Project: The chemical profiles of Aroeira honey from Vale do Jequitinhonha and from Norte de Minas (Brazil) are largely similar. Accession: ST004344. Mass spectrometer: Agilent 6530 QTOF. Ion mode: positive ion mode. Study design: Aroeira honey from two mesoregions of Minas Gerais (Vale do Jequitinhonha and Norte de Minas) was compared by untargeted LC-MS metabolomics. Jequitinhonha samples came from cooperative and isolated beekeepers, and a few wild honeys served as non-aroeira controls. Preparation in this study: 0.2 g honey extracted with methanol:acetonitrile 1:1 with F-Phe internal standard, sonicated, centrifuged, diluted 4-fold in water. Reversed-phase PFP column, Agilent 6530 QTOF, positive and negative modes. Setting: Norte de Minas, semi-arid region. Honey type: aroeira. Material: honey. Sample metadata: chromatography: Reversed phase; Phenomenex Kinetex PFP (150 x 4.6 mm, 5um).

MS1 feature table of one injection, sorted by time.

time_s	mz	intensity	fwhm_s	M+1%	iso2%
524	245.099	1.2e3	6	-	-
524	120.907	1.1e3	3	-	-
525	382.148	1.8e3	18	-	-
525	167.034	1.3e3	14	-	-
525	441.801	1.2e3	14	-	-
525	287.112	1.0e3	4	-	-
526	155.154	3.2e3	15	-	-
526	333.145	1.3e3	7	-	-
526	294.102	1.1e3	5	-	-
526	133.067	9.2e2	4	-	-
526	499.141	1.7e3	3	-	-
526	303.147	1.2e3	8	-	-
526	441.297	1.0e3	5	-	-
526	201.123	9.7e2	9	-	-
527	234.147	1.5e3	8	-	-
527	126.968	1.3e3	14	-	-
527	309.067	9.1e2	3	-	-
527	266.131	1.3e3	5	-	-
527	353.302	1.2e3	8	-	-
528	114.067	1.0e3	9	-	-
528	556.965	9.0e2	4	-	-
528	356.153	3.0e3	6	-	-
528	554.969	1.6e3	4	-	-
528	351.159	9.3e2	6	-	-
529	283.065	2.2e3	6	-	-
529	123.116	1.8e3	7	-	-
529	299.102	1.3e3	8	-	-
529	358.150	1.2e3	6	-	-
529	158.154	1.0e3	22	-	-
529	261.043	9.3e2	21	-	-
529	169.123	1.5e3	4	-	-
529	151.111	1.4e3	6	-	-
529	376.193	1.0e3	3	-	-
529	245.079	1.0e3	4	-	-
530	128.952	1.8e3	18	-	-
530	151.113	1.3e3	6	-	-
530	349.101	1.2e3	11	-	-
530	399.125	1.0e3	15	-	-
530	127.038	1.0e3	3	-	-
530	311.140	9.3e2	14	-	-
